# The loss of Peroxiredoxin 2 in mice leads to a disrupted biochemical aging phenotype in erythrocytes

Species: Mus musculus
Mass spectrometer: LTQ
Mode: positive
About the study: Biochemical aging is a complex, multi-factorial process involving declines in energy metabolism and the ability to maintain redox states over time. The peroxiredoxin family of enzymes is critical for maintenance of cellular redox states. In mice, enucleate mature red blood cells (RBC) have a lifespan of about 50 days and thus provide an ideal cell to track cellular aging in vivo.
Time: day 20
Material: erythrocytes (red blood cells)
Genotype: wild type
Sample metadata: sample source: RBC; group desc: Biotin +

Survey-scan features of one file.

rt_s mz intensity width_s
324 331.2 5.5e4 9
324 347.4 4.8e4 2
324 236.3 4.3e4 3
324 351.4 3.7e4 3
324 800.6 3.6e4 9
324 696.5 3.1e4 5
324 640.3 3.0e4 4
324 605.5 2.8e4 6
324 496.3 2.8e4 7
324 267.2 2.5e4 12
324 886.9 2.3e4 2
324 875.4 2.1e4 7
324 725.0 1.8e4 4
324 682.6 1.8e4 5
324 482.3 1.7e4 3
324 675.5 1.7e4 4
325 352.2 7.6e4 2
325 409.2 6.3e4 7
325 393.2 5.6e4 3
325 808.5 5.4e4 5
325 465.3 5.1e4 6
325 838.4 4.8e4 6
325 479.3 4.5e4 4
325 728.6 4.0e4 7
325 210.1 3.9e4 18
325 745.6 3.9e4 2
325 491.3 3.7e4 8
325 734.4 3.6e4 8
325 841.8 3.4e4 4
325 849.5 3.2e4 8
325 508.0 3.1e4 4
325 492.2 2.9e4 4
325 494.3 2.8e4 7
325 877.6 2.1e4 4
325 670.1 1.8e4 5
325 712.7 1.7e4 3
325 534.3 5.7e4 4
325 489.3 4.7e4 7
325 533.5 4.3e4 3
325 495.5 4.0e4 8
